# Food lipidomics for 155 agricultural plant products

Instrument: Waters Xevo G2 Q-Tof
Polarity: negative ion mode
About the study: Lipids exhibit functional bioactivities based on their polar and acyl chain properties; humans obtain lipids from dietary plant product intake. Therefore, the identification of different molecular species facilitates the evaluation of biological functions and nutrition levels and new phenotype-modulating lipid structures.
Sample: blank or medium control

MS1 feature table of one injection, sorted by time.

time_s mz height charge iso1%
505 122.039 8.6e1 - -
505 261.894 1.2e2 - -
505 181.941 8.1e1 - -
506 231.931 1.6e2 - -
506 157.052 1.0e2 - -
506 125.035 1.1e2 - -
506 195.816 4.0e2 - -
506 197.808 3.8e2 - -
506 106.043 2.4e2 - -
506 146.880 8.6e1 - -
507 255.825 2.3e2 - -
507 139.009 2.0e2 - -
507 148.047 1.4e2 - -
507 324.965 1.0e2 - -
507 243.903 3.3e2 - -
507 182.837 2.6e2 - -
507 162.842 1.6e2 - -
508 107.026 1.3e2 - -
508 322.716 3.4e2 - -
508 134.036 1.9e2 - -
508 160.846 1.2e2 - -
508 226.894 1.1e2 - -
508 121.043 1.7e2 - -
508 199.800 1.5e2 - -
508 112.043 1.4e2 - -
509 142.883 3.1e2 - -
510 219.851 2.6e2 - -
510 216.878 1.3e2 - -
510 160.895 7.8e1 - -
510 318.719 1.5e2 - -
510 162.890 1.0e2 - -
511 243.901 2.9e2 - -
511 169.877 2.0e2 - -
511 106.041 2.9e2 - -
511 167.880 1.2e2 - -
512 221.845 2.9e2 - -
512 142.883 3.0e2 - -
512 129.022 1.5e2 - -
513 107.026 1.6e2 - -
513 144.883 3.5e2 - -
513 137.006 2.7e2 - -
513 319.226 1.6e2 - -
513 160.839 1.5e2 - -
514 216.878 1.1e2 - -
514 221.848 1.8e2 - -
514 111.017 1.3e2 - -
514 158.977 2.5e2 - -
514 221.843 2.1e2 - -
514 257.818 1.7e2 - -
514 322.716 3.8e2 - -
514 261.893 3.0e2 - -
514 324.714 2.6e2 - -
514 187.944 1.7e2 - -
514 279.911 7.6e1 - -
515 219.847 3.0e2 - -
515 130.040 2.0e2 - -
515 218.877 1.1e2 - -
515 121.042 3.0e2 - -
516 320.714 2.8e2 - -
516 122.039 1.8e2 - -
516 158.975 2.8e2 - -
516 195.808 3.8e2 - -
517 221.838 2.8e2 - -
517 187.941 1.6e2 - -
517 110.035 9.0e1 - -
517 130.046 8.0e1 - -
517 197.810 2.7e2 - -
517 123.056 2.5e2 - -
517 137.034 2.0e2 - -
517 146.034 1.0e2 - -
517 111.014 8.9e1 - -
518 112.986 7.4e1 - -
518 158.977 3.8e2 - -
519 100.933 3.7e2 - -
519 146.964 2.5e2 - -
519 199.807 1.3e2 - -
520 197.807 3.0e2 - -
520 209.943 1.3e2 - -
520 107.024 1.7e2 - -
520 139.006 1.4e2 - -
521 191.021 3.4e2 - -
521 243.904 2.4e2 - -
521 106.041 2.8e2 - -
521 122.034 1.9e2 - -
521 148.055 1.6e2 - -
521 110.027 9.8e1 - -
522 160.892 1.8e2 - -
522 174.862 7.9e1 - -
522 324.714 2.0e2 - -
522 137.036 1.9e2 - -
523 299.207 3.4e2 - -
523 322.712 3.2e2 - -
523 224.904 1.0e2 - -
523 257.819 3.2e2 - -
523 243.898 2.9e2 - -
524 100.934 2.8e2 - -
524 182.840 1.9e2 - -
524 324.712 2.2e2 - -
524 142.883 2.5e2 - -
525 162.896 1.8e2 - -
525 255.823 1.7e2 - -
525 156.895 8.0e1 - -
525 142.888 2.3e2 - -
525 107.028 1.4e2 - -
526 671.466 1.1e2 - -
526 163.050 7.4e1 - -
526 159.067 6.7e1 - -
526 221.847 3.0e2 - -
526 161.894 1.7e2 - -
526 322.713 2.8e2 - -
526 162.843 1.7e2 - -
526 123.055 1.6e2 - -
526 300.198 1.2e2 - -
526 243.901 2.9e2 - -
527 119.025 1.0e2 - -
527 134.037 2.2e2 - -
527 120.058 1.7e2 - -
528 221.842 1.9e2 - -
528 671.452 1.4e2 - -
528 146.880 1.1e2 - -
528 124.055 1.9e2 - -
528 237.873 8.2e1 - -
529 181.942 1.8e2 - -
529 157.047 7.5e1 - -
529 100.936 4.0e2 - -
529 221.847 3.5e2 - -
529 322.709 3.3e2 - -
529 100.932 3.2e2 - -
529 158.977 2.5e2 - -
529 189.861 1.1e2 - -
530 121.033 8.4e1 - -
530 255.821 1.6e2 - -
530 195.814 3.8e2 - -
530 106.044 2.2e2 - -
530 119.946 1.3e2 - -
530 156.894 8.4e1 - -
531 138.021 2.3e2 - -
531 125.036 1.2e2 - -
531 282.921 1.1e2 - -
531 257.816 2.4e2 - -
532 243.896 2.1e2 - -
532 130.040 1.1e2 - -
532 144.881 3.6e2 - -
532 300.205 1.2e2 - -
532 322.718 3.2e2 - -
532 158.976 2.4e2 - -
532 181.940 1.4e2 - -
533 134.038 2.7e2 - -
533 100.932 2.1e2 - -
533 182.837 1.8e2 - -
534 428.634 1.4e2 - -
534 197.809 3.3e2 - -
534 318.724 1.8e2 - -
534 106.039 1.1e2 - -
534 216.877 2.0e2 - -
535 162.893 2.8e2 - -
535 288.757 1.5e2 - -
536 162.836 4.0e2 - -
536 221.844 3.2e2 - -
536 158.976 2.7e2 - -
536 344.197 1.2e2 - -
536 377.276 1.0e2 - -
536 181.938 4.0e2 - -
536 180.860 1.9e2 - -
536 106.047 9.7e1 - -
537 319.237 8.1e1 - -
537 261.896 1.6e2 - -
537 130.043 1.3e2 - -
537 197.807 3.4e2 - -
537 191.017 6.2e1 - -
537 221.848 3.5e2 - -
537 324.712 1.6e2 - -
538 156.896 9.0e1 - -
538 139.004 2.2e2 - -
538 215.130 7.4e1 - -
539 119.027 4.5e1 - -
539 182.837 3.0e2 - -
539 100.934 3.8e2 - -
540 318.727 1.3e2 - -
540 106.043 1.5e2 - -
540 216.880 1.4e2 - -
540 138.019 1.7e2 - -
540 288.751 1.3e2 - -
540 189.865 8.6e1 - -
540 195.811 3.5e2 - -
541 191.021 1.2e2 - -
541 146.970 2.0e2 - -
541 164.843 1.6e2 - -
542 486.282 6.7e1 - -
542 216.878 7.6e1 - -
542 146.966 3.8e2 - -
543 320.722 3.7e2 - -
543 142.882 3.0e2 - -
543 136.053 9.8e1 - -
543 187.940 1.9e2 - -
543 162.841 3.2e2 - -
543 158.973 1.9e2 - -
543 123.061 1.5e2 - -
543 162.892 7.3e1 - -
544 123.056 2.1e2 - -
